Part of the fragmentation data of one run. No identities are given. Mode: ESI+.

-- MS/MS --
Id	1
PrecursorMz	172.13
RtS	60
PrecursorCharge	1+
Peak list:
154.9649 1.00
153.9075 0.53
125.9669 0.21
127.8656 0.21
113.9850 0.12
143.8764 0.10
139.9887 0.08
126.9946 0.08
101.0001 0.06
129.0991 0.06

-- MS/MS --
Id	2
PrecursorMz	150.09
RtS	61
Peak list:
139.9960 1.00
131.9997 0.38
86.0099 0.26
57.9129 0.24
87.9496 0.16
113.0469 0.08
113.8656 0.07
140.9525 0.05
132.9825 0.04
107.0339 0.04

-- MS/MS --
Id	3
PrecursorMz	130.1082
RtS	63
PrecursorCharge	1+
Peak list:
84.8760 1.00
112.9173 0.94
87.8775 0.59
70.8844 0.13

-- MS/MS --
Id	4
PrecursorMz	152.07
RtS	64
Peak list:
133.9491 1.00
134.9454 0.73
108.0188 0.37
121.0000 0.35
122.9881 0.23
109.0802 0.14
106.8610 0.14
110.0256 0.10
124.0875 0.10
57.9254 0.05

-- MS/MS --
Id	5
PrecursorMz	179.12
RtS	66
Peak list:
102.9154 1.00
134.9507 0.61
101.9185 0.51
147.9483 0.47
120.9394 0.44
119.9554 0.25
133.9562 0.25
58.8914 0.13
160.9765 0.12
135.9905 0.07

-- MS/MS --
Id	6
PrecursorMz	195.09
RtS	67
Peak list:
176.9605 1.00
136.9383 0.53
177.9067 0.32
135.9312 0.31
137.9001 0.25
126.8782 0.20
132.9166 0.15
150.0124 0.11
148.9239 0.11
166.9446 0.09

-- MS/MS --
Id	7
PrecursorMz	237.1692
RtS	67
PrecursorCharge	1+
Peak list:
182.0043 1.00
220.9743 0.92
139.9239 0.78
195.0882 0.72
125.9057 0.38
177.0595 0.33
222.0782 0.29
132.9058 0.27
168.9388 0.24
179.9092 0.21

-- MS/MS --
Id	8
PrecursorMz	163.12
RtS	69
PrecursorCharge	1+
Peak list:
131.8802 1.00
105.8692 0.50
129.9446 0.21
83.8943 0.10
119.9386 0.10

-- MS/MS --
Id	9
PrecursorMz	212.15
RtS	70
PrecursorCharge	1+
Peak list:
193.9872 1.00
179.9710 0.39
169.9459 0.35
194.9348 0.24
141.9368 0.13
165.9489 0.10
152.8228 0.10
124.9049 0.08
139.9864 0.08
152.0054 0.07

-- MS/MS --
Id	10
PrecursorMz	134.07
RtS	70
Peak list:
98.0596 1.00
115.9921 0.85
86.0601 0.38
117.0154 0.16
74.9296 0.11
57.9979 0.10
72.0100 0.10
102.0411 0.08

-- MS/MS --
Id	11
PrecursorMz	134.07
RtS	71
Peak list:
134.0709 1.00
106.0647 0.21
86.0963 0.12
70.9851 0.07
61.9603 0.07
66.9461 0.06

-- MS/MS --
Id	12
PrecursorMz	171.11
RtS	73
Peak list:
57.9260 1.00
153.9440 0.80
152.9748 0.67
95.9509 0.38
88.8868 0.28
113.9236 0.25
112.9430 0.24
138.8757 0.14
135.9010 0.06
111.9030 0.04

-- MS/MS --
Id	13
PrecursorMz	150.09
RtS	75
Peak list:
132.9022 1.00
85.9863 0.28
131.9612 0.24
121.9179 0.23
134.9687 0.18
140.0856 0.12
120.9054 0.11
123.0172 0.11
108.0238 0.08
119.8457 0.06

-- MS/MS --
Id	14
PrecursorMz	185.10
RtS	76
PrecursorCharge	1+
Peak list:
98.8648 1.00
166.9137 0.42
167.9430 0.20
120.9119 0.10
111.8605 0.06
152.9937 0.05
148.9999 0.05
156.8521 0.05
140.0102 0.04
122.9479 0.04

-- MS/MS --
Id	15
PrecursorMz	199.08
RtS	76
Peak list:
170.8977 1.00
180.9139 0.83
108.8992 0.35
139.0100 0.10
181.8594 0.10
166.9981 0.07
140.0784 0.06
163.0228 0.05
125.9054 0.04
140.9876 0.04

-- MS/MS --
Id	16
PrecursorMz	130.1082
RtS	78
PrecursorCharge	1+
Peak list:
59.9502 1.00
112.0158 0.69
113.0907 0.27
56.9441 0.10
88.0328 0.08

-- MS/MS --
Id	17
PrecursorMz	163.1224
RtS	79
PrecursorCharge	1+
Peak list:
147.9203 1.00
146.9695 0.85
122.8630 0.34
137.0339 0.34
121.9105 0.21
101.0018 0.16
135.8966 0.10
132.9649 0.10
120.1030 0.08
135.0991 0.07

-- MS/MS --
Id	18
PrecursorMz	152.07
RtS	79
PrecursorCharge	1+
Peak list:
134.8789 1.00
133.9548 0.58
123.9408 0.34
120.9668 0.16
137.0137 0.15
103.9010 0.11
119.9084 0.07
108.9447 0.07
110.8534 0.06
116.9056 0.05

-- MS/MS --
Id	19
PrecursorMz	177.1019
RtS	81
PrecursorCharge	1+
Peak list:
130.0649 1.00
132.0805 0.91
117.0570 0.60
115.0540 0.08
120.0804 0.07
118.0648 0.06
161.1075 0.04
131.0726 0.04

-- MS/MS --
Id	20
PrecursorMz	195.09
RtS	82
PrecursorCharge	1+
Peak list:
176.9075 1.00
137.9295 0.57
136.9087 0.22
178.0449 0.19
135.8296 0.15
132.8659 0.14
163.9107 0.12
148.9194 0.11
150.9557 0.08
135.0371 0.08

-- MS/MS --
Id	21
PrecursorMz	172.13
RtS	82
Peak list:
153.9523 1.00
108.8936 0.55
154.9511 0.48
71.9922 0.25
111.9107 0.21
139.9460 0.17
127.8747 0.16
114.0592 0.15
125.9217 0.14
116.0519 0.14

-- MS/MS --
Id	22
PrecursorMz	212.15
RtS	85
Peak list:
193.9338 1.00
195.0163 0.29
125.9805 0.23
169.9785 0.22
124.9292 0.15
179.9487 0.09
151.9118 0.04
169.0176 0.04
165.9737 0.04
113.8966 0.04

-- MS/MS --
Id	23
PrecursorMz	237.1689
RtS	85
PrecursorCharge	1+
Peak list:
220.9463 1.00
181.9480 0.79
195.0468 0.40
211.0201 0.33
221.9283 0.21
175.0359 0.15
194.0706 0.13
207.0916 0.11
192.9845 0.10
178.8690 0.09

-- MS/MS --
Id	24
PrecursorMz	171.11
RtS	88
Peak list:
88.8802 1.00
152.9387 0.77
153.9151 0.46
57.8984 0.26
138.9543 0.22
71.8977 0.21
85.9099 0.11
95.8974 0.10
113.8584 0.07
94.9357 0.06

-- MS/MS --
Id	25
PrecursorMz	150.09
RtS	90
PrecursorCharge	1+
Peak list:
140.0787 1.00
132.9379 0.66
132.0659 0.48
107.8769 0.38
58.0106 0.19
126.1132 0.10
134.8466 0.10
85.9967 0.08
112.9968 0.08
117.9111 0.06

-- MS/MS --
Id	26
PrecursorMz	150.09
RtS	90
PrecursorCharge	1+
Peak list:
150.0909 1.00
108.0440 0.25
109.0518 0.19
133.0505 0.19
126.0546 0.15
120.0440 0.08
122.0597 0.07
135.0785 0.02
123.0669 0.02
135.0675 0.02

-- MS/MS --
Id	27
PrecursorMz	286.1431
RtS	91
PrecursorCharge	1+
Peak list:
268.0402 1.00
200.9551 0.73
269.0811 0.37
211.0520 0.34
229.0244 0.30
168.9839 0.29
182.9534 0.19
184.9145 0.15
250.0144 0.11
226.9441 0.10

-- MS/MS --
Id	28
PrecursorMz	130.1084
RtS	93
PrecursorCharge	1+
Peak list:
59.9953 1.00
112.9476 0.83
111.9898 0.50
84.9026 0.40
87.9952 0.29
97.9924 0.24
84.0146 0.11
74.0288 0.08
86.0466 0.04

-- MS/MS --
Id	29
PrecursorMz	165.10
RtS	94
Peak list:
149.8891 1.00
146.8871 0.94
122.9694 0.85
147.8935 0.77
137.0175 0.43
132.9444 0.32
121.9732 0.28
100.9517 0.23
102.9775 0.15
108.0072 0.15

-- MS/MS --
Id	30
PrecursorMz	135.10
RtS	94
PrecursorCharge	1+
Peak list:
116.9645 1.00
72.8770 0.21
99.0057 0.19
118.0038 0.19
89.8634 0.13
94.1243 0.08
76.9167 0.06
59.9167 0.06
81.0000 0.05

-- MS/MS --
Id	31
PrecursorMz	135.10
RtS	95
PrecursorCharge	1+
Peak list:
107.0602 1.00
75.0348 0.62
93.0047 0.60
74.0741 0.60
90.9189 0.56
88.9928 0.50
71.1052 0.49
122.8336 0.48
91.9368 0.46

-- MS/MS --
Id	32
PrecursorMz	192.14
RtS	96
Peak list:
173.9733 1.00
132.8958 0.14
156.0045 0.14
131.9698 0.08
115.9533 0.05
97.9568 0.03

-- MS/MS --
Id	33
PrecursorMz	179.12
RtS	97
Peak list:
160.9108 1.00
161.8965 0.76
131.9178 0.45
147.8562 0.16
146.9140 0.14
132.9900 0.14
135.9589 0.12
151.0382 0.12
102.9764 0.09
129.9468 0.08

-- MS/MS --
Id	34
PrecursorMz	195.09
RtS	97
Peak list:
176.9487 1.00
137.9040 0.57
177.8328 0.26
88.9183 0.19
151.0441 0.16
133.0049 0.15
148.9223 0.13
167.0702 0.10
153.0308 0.09
130.9299 0.08

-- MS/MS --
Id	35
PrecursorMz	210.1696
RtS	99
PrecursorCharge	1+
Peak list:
193.9805 1.00
169.9272 0.29
194.9514 0.23
125.9306 0.10
152.0783 0.10
179.8702 0.10
166.0923 0.09
150.0313 0.08
152.9294 0.06
175.9673 0.06

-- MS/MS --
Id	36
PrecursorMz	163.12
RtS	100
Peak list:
131.9583 1.00
146.0372 0.88
144.9245 0.61
105.9384 0.40
130.8548 0.16
120.8984 0.14
83.8696 0.13
129.9076 0.12
119.9191 0.11
135.0632 0.08

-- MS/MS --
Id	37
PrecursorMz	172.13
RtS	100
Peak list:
153.9630 1.00
154.9040 0.36
96.9317 0.34
126.0350 0.19
127.9074 0.18
139.8982 0.17
88.9195 0.10
113.9912 0.10
89.9838 0.08
144.0528 0.08

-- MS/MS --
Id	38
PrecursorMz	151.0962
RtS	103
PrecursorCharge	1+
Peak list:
135.8956 1.00
134.8812 0.74
124.9070 0.26
81.0995 0.09
106.9158 0.08
110.9183 0.08
94.9493 0.06
122.9684 0.04
111.9648 0.03

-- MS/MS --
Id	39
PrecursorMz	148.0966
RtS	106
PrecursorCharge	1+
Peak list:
140.0770 1.00
90.9941 0.83
131.9875 0.54
58.0019 0.48
122.0229 0.32
107.8475 0.27
132.9261 0.27
85.9524 0.23
113.1109 0.18
96.0188 0.17

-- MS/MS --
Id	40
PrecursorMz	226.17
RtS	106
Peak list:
208.0098 1.00
169.9891 0.61
179.8135 0.52
183.9801 0.48
208.9095 0.30
155.9854 0.21
195.0055 0.12
141.9459 0.08
193.9721 0.08
197.9529 0.08

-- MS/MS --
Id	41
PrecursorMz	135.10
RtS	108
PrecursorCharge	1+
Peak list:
116.8700 1.00
102.9908 0.45
88.9906 0.11
107.0519 0.05

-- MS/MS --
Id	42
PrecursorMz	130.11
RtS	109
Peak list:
112.0330 1.00
59.9689 0.93
87.9790 0.79
84.9043 0.33
74.0612 0.30
97.9518 0.21
85.9553 0.19
56.8898 0.19
69.9790 0.15
94.8873 0.15

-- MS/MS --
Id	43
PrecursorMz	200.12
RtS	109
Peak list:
181.9097 1.00
182.9149 0.53
171.9438 0.46
167.9425 0.37
79.8884 0.20
129.9472 0.20
153.9668 0.17
140.0009 0.13
126.0148 0.11
163.9169 0.10

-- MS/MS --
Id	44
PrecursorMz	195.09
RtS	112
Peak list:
176.9720 1.00
177.8710 0.72
137.9563 0.60
88.9140 0.55
132.9235 0.49
91.9131 0.39
90.8662 0.32
151.0125 0.19
102.8940 0.18
101.9464 0.17

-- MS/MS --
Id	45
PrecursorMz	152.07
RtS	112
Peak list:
134.8667 1.00
133.9368 0.22
123.9128 0.11
111.0135 0.06
109.8714 0.06
80.9048 0.05
90.9324 0.04
117.0392 0.03

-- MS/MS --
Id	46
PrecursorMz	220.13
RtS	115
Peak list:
201.9359 1.00
147.9038 0.21
174.0342 0.15
159.9670 0.12
132.9756 0.11
202.9375 0.09
71.8993 0.09
134.0352 0.08
176.0683 0.08
192.0964 0.06

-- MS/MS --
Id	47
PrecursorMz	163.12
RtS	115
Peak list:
131.8561 1.00
144.9911 0.54
105.8847 0.37
120.9457 0.32
145.9063 0.30
119.9765 0.17
130.8580 0.15
129.9394 0.14
135.0156 0.14
72.9303 0.10

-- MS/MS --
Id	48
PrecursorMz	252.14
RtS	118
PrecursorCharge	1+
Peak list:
234.0116 1.00
135.9277 0.22
235.0856 0.19
90.8961 0.18
223.9465 0.12
192.0820 0.11
220.0489 0.11
206.0311 0.09
159.9964 0.09
142.0287 0.09

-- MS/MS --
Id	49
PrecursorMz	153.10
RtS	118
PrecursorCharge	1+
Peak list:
135.9280 1.00
134.8695 0.99
120.9399 0.31
124.8892 0.23
83.9473 0.20
138.0710 0.07
83.0216 0.06
108.8888 0.06
110.8965 0.05
95.0161 0.05

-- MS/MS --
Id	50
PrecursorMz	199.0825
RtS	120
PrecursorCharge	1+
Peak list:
170.9021 1.00
180.9168 0.34
162.9663 0.14
120.9371 0.03
138.9120 0.03

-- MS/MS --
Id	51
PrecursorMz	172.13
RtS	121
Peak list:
153.8892 1.00
154.8596 0.52
125.9472 0.50
127.8876 0.40
112.0266 0.28
139.8708 0.24
83.8870 0.21
88.8730 0.18
156.9268 0.17
89.8834 0.12

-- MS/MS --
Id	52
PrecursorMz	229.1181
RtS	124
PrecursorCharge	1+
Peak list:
210.9850 1.00
193.0051 0.43
150.9477 0.32
201.1512 0.11
211.9799 0.09
184.0885 0.08
187.0699 0.08
196.9169 0.06
185.9923 0.06
184.9874 0.06

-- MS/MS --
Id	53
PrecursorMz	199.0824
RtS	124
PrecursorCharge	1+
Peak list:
181.9996 1.00
171.9900 0.60
163.9118 0.31
182.8835 0.17
167.9321 0.10
170.9880 0.09
121.8736 0.09
125.8887 0.05
154.0625 0.05
140.0390 0.05

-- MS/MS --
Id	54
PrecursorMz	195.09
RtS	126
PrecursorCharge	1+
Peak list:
176.9304 1.00
137.9226 0.79
177.9121 0.54
95.9203 0.50
88.8711 0.30
132.9423 0.26
134.8974 0.12
166.9902 0.10
162.9821 0.10
130.9292 0.10

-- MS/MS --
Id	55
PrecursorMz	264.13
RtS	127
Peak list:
246.0183 1.00
168.9530 0.58
157.9573 0.25
246.9748 0.15
218.0325 0.14
114.9589 0.14
219.0437 0.14
220.0507 0.10
140.0074 0.08
228.0230 0.07

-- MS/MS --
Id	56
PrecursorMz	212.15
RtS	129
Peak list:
193.8874 1.00
170.0087 0.24
194.9314 0.16
166.0013 0.10
183.8797 0.10
125.9754 0.08
175.9445 0.07
180.0191 0.07
154.0320 0.04
139.9648 0.04

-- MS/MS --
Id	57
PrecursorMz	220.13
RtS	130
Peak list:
201.9506 1.00
173.9613 0.16
159.9059 0.12
202.9338 0.12
90.8991 0.10
147.9392 0.10
109.8651 0.07
123.8678 0.07
192.0128 0.07
176.0142 0.07

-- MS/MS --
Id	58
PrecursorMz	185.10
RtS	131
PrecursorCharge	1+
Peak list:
169.9245 1.00
167.9035 0.82
166.9218 0.24
168.9244 0.08
98.9832 0.04
108.8812 0.04
126.0327 0.04
152.9344 0.04
138.9381 0.03

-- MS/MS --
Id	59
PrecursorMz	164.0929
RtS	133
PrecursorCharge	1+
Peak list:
147.8691 1.00
146.8517 0.26
132.9402 0.17
136.8982 0.14
122.9502 0.05
100.9997 0.05
102.8754 0.04
119.9021 0.03

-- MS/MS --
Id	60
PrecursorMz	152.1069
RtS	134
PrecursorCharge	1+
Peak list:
135.8790 1.00
96.9519 0.57
95.9163 0.48
134.9292 0.46
125.0295 0.21
83.8859 0.14
110.9472 0.12
95.0856 0.10
124.0786 0.07
83.0355 0.04

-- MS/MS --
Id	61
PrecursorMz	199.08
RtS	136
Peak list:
180.9500 1.00
141.9075 0.63
170.9151 0.51
162.9665 0.39
166.9502 0.11
120.9305 0.10
139.9930 0.09
141.0788 0.06
182.0446 0.05
152.9261 0.04

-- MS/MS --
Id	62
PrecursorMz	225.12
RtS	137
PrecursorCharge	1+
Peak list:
124.9077 1.00
206.9803 0.92
178.8702 0.31
207.8752 0.24
196.9118 0.15
164.9703 0.09
188.9861 0.07
162.9810 0.07
160.9036 0.07
180.0021 0.07

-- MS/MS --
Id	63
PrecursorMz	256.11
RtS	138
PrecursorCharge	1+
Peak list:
166.8536 1.00
237.9781 0.84
87.8740 0.42
238.9382 0.33
138.8667 0.20
219.9813 0.11
209.9318 0.09
211.9142 0.08
224.1154 0.08
228.0243 0.06

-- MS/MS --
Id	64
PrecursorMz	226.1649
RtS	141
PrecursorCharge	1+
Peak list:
194.9890 1.00
207.9688 0.54
208.9417 0.35
184.0014 0.22
169.9826 0.21
179.9915 0.12
166.9588 0.06
193.9516 0.05
198.0444 0.04
125.9951 0.04

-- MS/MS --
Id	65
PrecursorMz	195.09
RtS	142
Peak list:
88.9031 1.00
132.9445 0.98
176.9352 0.43
150.9052 0.20
106.9029 0.10
137.9292 0.06

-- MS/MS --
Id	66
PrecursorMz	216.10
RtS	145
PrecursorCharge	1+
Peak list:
120.8590 1.00
126.9141 0.44
197.9419 0.21
198.8573 0.07
89.9534 0.04
108.9882 0.04

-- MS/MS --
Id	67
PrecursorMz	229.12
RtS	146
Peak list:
91.9488 1.00
210.9642 0.70
192.9669 0.21
150.9442 0.20
92.8820 0.19
212.0043 0.13
196.9464 0.09
187.0476 0.07
146.0187 0.06
183.0172 0.05

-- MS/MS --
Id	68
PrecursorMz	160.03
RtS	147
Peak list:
160.0269 1.00
116.9972 0.17
130.0052 0.14
145.0033 0.14
131.0124 0.06
117.9356 0.04
112.9572 0.04
157.0673 0.03
132.0760 0.03
132.0287 0.03

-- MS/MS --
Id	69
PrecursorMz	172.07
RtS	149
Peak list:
127.8976 1.00
153.9893 0.24
154.8938 0.11
139.8307 0.10

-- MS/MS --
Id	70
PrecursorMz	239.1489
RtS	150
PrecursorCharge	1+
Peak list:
132.9093 1.00
220.9905 0.45
88.8925 0.42
176.9339 0.23
194.9870 0.18
181.9681 0.15
150.9636 0.08
206.9807 0.05
192.9112 0.05
157.0403 0.04

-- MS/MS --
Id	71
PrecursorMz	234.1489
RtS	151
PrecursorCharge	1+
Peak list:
215.9896 1.00
146.8941 0.50
198.0110 0.13
216.9143 0.11
99.9440 0.08
87.8632 0.07
118.9207 0.07
105.9392 0.06
172.8973 0.05
132.8755 0.05

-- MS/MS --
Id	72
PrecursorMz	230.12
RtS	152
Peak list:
92.9786 1.00
212.0163 0.15
155.8298 0.12
214.9977 0.08
91.9827 0.07
212.9863 0.06
138.9863 0.04

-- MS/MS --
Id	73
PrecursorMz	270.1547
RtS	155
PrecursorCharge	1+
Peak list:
253.9849 1.00
254.8237 0.58
240.0394 0.21
198.8899 0.11
226.0887 0.09
228.0438 0.09
236.0674 0.09
182.9964 0.08
226.9207 0.07
237.0763 0.07

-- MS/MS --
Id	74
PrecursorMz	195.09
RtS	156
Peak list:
88.8700 1.00
132.9258 0.98
176.9127 0.82
137.8652 0.42
150.9620 0.21
177.9891 0.14
106.8830 0.10
166.9568 0.09
148.8796 0.05
153.0618 0.04

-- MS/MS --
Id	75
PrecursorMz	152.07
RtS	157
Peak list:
134.8828 1.00
90.8723 0.30
134.0499 0.14
116.9744 0.06

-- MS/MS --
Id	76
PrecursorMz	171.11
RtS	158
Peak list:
88.9144 1.00
128.9133 0.64
152.9243 0.47
153.9593 0.23
110.9629 0.05
138.9225 0.05
143.0694 0.04
57.9921 0.04
125.9513 0.03

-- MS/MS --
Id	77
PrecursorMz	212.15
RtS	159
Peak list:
194.0003 1.00
169.9173 0.29
194.9438 0.27
184.0159 0.19
165.9364 0.12
179.9217 0.12
125.9240 0.07
80.9012 0.06
175.9638 0.06
152.0049 0.05

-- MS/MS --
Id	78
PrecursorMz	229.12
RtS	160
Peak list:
91.9588 1.00
210.9733 0.32
92.9478 0.31
212.0658 0.14
168.9382 0.10
192.9787 0.06
116.0020 0.06
200.9533 0.05
196.9886 0.05
90.9784 0.04

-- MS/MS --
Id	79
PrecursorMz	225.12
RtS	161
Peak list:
206.9467 1.00
151.9430 0.18
207.9850 0.13
179.1166 0.13
164.9116 0.13
181.0500 0.10
192.9555 0.09
166.9657 0.08
196.9462 0.08
162.9968 0.08

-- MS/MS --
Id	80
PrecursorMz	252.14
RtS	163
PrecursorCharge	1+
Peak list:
162.9326 1.00
233.9736 0.98
223.9773 0.39
234.9535 0.27
220.0453 0.16
89.9535 0.13
206.0398 0.12
192.0075 0.12
216.0430 0.12
87.9341 0.08

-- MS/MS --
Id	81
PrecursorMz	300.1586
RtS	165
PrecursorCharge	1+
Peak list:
214.9857 1.00
282.0173 0.54
242.9610 0.36
225.0095 0.35
182.8927 0.22
283.0359 0.16
268.9922 0.16
198.9224 0.13
186.9384 0.13
192.9112 0.10

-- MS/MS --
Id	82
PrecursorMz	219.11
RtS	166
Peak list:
200.9452 1.00
172.9292 0.35
187.9740 0.28
201.9375 0.18
118.8808 0.18
89.8853 0.16
190.8432 0.16
174.8362 0.15
132.9403 0.15
159.9537 0.12

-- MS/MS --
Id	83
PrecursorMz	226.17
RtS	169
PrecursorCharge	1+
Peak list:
207.9319 1.00
182.9112 0.65
169.9575 0.36
184.0457 0.30
209.0150 0.26
125.9202 0.23
189.9641 0.14
179.9415 0.14
196.8871 0.12
193.9936 0.07

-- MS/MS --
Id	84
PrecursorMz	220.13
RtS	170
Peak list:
135.9433 1.00
202.0359 0.62
84.9066 0.30
202.8846 0.16
173.9209 0.11
175.9881 0.09
159.9696 0.08
148.0543 0.07
178.0172 0.06
163.9952 0.05

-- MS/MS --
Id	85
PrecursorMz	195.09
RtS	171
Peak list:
176.9750 1.00
137.9392 0.88
69.8882 0.45
88.9690 0.37
163.9369 0.35
132.8616 0.31
177.8435 0.28
135.9929 0.24
149.0310 0.21
134.9744 0.19

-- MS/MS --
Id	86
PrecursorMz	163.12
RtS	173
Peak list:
130.9465 1.00
131.9935 0.87
144.9258 0.72
105.9468 0.63
134.9224 0.58
146.0451 0.37
133.0051 0.28
130.0160 0.26
106.9785 0.23
119.8811 0.18

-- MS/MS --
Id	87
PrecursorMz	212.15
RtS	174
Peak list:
193.9267 1.00
169.9691 0.37
195.0435 0.32
165.9391 0.16
179.9077 0.14
183.9922 0.12
151.9822 0.09
125.9664 0.08
167.8825 0.05
163.8599 0.05

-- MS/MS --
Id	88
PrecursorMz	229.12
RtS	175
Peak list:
210.9886 1.00
196.8704 0.25
211.9256 0.25
115.8947 0.22
169.0526 0.16
164.8130 0.10
183.0817 0.10
186.8484 0.10
193.8193 0.09
128.9805 0.08

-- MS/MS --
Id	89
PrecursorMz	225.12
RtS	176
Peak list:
206.9204 1.00
182.8692 0.19
178.8926 0.19
208.0324 0.17
196.9860 0.12
193.0688 0.10
164.9043 0.10
189.0673 0.09
137.9212 0.07
153.1109 0.07

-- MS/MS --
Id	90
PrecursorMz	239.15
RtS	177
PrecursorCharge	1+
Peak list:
221.0123 1.00
132.8973 0.49
221.9992 0.30
165.9814 0.28
181.9407 0.27
88.8654 0.18
194.9770 0.18
177.0177 0.14
206.9736 0.13
192.9666 0.10

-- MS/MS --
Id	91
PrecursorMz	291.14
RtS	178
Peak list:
272.9994 1.00
232.9857 0.49
259.0034 0.36
273.9469 0.24
230.9784 0.20
244.9487 0.15
232.0180 0.13
255.8467 0.09
247.0527 0.09
204.9662 0.07

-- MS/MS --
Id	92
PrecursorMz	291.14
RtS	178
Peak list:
291.1411 1.00
135.0994 0.06
184.8518 0.06
267.0123 0.05
223.7425 0.05
221.1142 0.05
74.0269 0.05
52.0479 0.05

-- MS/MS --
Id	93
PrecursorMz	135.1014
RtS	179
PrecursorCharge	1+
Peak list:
90.8877 1.00
118.0044 0.26
89.9675 0.12
107.9886 0.06
73.0166 0.06
59.9380 0.05
73.9981 0.04
92.0467 0.03

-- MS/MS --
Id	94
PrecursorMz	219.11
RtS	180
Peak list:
200.9699 1.00
89.9302 0.24
172.9421 0.18
132.8687 0.17
175.0637 0.16
119.0353 0.15
190.9898 0.14
201.8979 0.13
91.0034 0.11
176.0110 0.09

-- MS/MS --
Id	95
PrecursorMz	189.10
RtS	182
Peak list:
170.9847 1.00
124.9360 0.25
172.0118 0.20
156.8030 0.18
161.0445 0.16
144.0489 0.09
101.9792 0.06
107.0263 0.05
80.8995 0.04
140.8350 0.04

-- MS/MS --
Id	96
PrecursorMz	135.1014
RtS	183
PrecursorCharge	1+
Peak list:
88.8699 1.00
116.8614 0.73
58.9885 0.15

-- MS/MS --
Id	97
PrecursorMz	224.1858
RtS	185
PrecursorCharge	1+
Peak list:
207.9732 1.00
208.9720 0.71
169.9628 0.37
184.0037 0.30
179.9858 0.15
193.9259 0.14
153.9516 0.10
198.0181 0.08
190.0237 0.07
125.9838 0.06

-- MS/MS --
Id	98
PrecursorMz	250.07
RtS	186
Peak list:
155.8479 1.00
231.9568 0.81
183.9943 0.69
203.9888 0.12
156.8599 0.10
205.9887 0.10
107.8842 0.10
232.9789 0.07
160.9715 0.06
191.9904 0.06

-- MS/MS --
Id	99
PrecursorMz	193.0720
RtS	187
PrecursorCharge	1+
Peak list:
137.8685 1.00
176.9479 0.91
148.9413 0.46
132.9202 0.43
88.8715 0.26
152.8655 0.16
151.0200 0.13
166.9301 0.11
177.9615 0.10
162.9982 0.09

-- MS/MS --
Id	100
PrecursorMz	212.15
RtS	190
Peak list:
193.9683 1.00
169.9401 0.51
133.9222 0.37
180.9194 0.25
179.8630 0.23
194.9039 0.17
184.0372 0.15
166.0249 0.13
125.8819 0.12
175.9748 0.09

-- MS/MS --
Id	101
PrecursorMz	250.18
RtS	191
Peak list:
232.0145 1.00
155.8338 0.88
183.9658 0.59
135.9740 0.43
206.0368 0.10
107.9705 0.10
162.9839 0.10
234.9050 0.09
204.0487 0.09
232.9139 0.08

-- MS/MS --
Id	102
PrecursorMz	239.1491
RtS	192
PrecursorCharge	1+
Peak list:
132.9185 1.00
220.9796 0.64
88.8772 0.42
176.8960 0.22
194.9719 0.22
181.9735 0.17
206.9197 0.12
203.0589 0.10
193.0137 0.10
222.0184 0.07

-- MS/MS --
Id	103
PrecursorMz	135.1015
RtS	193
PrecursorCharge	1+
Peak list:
90.9175 1.00
118.9767 0.21
79.9479 0.12
89.9063 0.09
53.0351 0.04
87.8752 0.03
77.9703 0.03

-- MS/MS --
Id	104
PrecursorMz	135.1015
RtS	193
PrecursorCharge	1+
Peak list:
91.0412 1.00
91.0538 0.31
119.0473 0.29
118.0608 0.04
68.0405 0.04
72.9582 0.03
108.8933 0.03
80.0917 0.03

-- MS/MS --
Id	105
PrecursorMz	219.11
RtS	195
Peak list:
200.9663 1.00
201.8951 0.31
173.0396 0.21
159.9589 0.15
191.0464 0.14
202.9235 0.13
174.9630 0.11
132.8775 0.11
78.0119 0.10
162.9651 0.10

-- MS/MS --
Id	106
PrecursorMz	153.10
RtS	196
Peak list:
135.9041 1.00
134.9801 0.45
124.9786 0.16
110.9958 0.15
83.9387 0.14
107.0377 0.06
109.8686 0.05
92.8959 0.03

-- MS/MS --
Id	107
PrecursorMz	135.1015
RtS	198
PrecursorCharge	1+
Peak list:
88.8766 1.00
116.8755 0.67
72.9574 0.40
58.9809 0.13
121.0561 0.06
103.0361 0.05

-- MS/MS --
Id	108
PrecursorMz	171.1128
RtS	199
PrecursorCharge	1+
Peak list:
153.8823 1.00
88.9057 0.37
152.8833 0.20
71.9384 0.08
138.8712 0.05
128.9211 0.04
126.0164 0.03
110.8914 0.03

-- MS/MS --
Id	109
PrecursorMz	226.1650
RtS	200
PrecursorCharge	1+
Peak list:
207.8987 1.00
169.9176 0.31
183.9671 0.24
179.8928 0.22
197.8837 0.13
193.9284 0.12
189.9396 0.11
208.9918 0.09
125.9880 0.07
151.9093 0.06

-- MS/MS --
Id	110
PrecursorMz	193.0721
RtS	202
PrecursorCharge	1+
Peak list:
137.9030 1.00
176.9180 0.83
166.9625 0.60
88.9541 0.34
132.9601 0.29
124.9915 0.23
162.9707 0.22
152.9059 0.14
150.9642 0.14
149.9558 0.11

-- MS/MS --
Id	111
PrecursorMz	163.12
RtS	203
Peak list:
130.9095 1.00
144.8906 0.83
131.9062 0.65
135.0224 0.63
145.9189 0.57
105.9887 0.47
120.8677 0.24
129.9811 0.19
99.0000 0.18
106.9034 0.15

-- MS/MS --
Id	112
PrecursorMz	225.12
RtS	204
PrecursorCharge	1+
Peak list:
206.9877 1.00
164.9362 0.27
207.9195 0.19
188.9329 0.14
196.9231 0.12
178.9879 0.10
146.9938 0.07
192.9152 0.07
182.9772 0.06
162.9406 0.04

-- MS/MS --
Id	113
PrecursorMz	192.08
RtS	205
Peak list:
173.9493 1.00
127.9365 0.77
159.9624 0.33
155.9966 0.10
174.9251 0.07
163.9114 0.05
89.8982 0.03

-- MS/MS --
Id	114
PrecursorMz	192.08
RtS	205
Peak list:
160.0503 1.00
128.1067 0.57
98.0962 0.10
122.0597 0.07
132.0555 0.06
87.0111 0.04
51.0236 0.03
69.0552 0.03
66.0081 0.03

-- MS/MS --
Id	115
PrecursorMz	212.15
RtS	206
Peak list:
193.9339 1.00
169.9597 0.40
133.9674 0.38
194.9443 0.23
165.9767 0.16
179.9375 0.12
151.8707 0.12
183.9147 0.10
182.8758 0.08
125.8375 0.07

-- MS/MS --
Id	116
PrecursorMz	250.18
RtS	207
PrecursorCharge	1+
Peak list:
157.9552 1.00
90.9326 0.37
160.9038 0.25
231.9695 0.24
204.0226 0.04

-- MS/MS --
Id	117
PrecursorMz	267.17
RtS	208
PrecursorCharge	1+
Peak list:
181.9543 1.00
208.9440 0.30
249.0302 0.13
123.9437 0.12
85.8968 0.08
250.0174 0.03

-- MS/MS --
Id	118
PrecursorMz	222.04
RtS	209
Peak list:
203.9744 1.00
205.0656 0.23
193.9667 0.22
175.9971 0.16
106.9702 0.14
178.0229 0.10
177.0468 0.08
189.8096 0.08
161.8822 0.07
180.0212 0.07

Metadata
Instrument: LTQ Orbitrap XL
Study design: Non-target screening of polar organic contaminants in Swiss wastewater effluent using high resolution MS/MS.
Preparation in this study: LC-HRMS/MS on LTQ Orbitrap XL, positive electrospray ionization mode.
This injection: method: positive mode, LTQ Orbitrap XL; material: wastewater effluent
Title: Characterising Swiss Wastewater with HR-MS/MS 2014
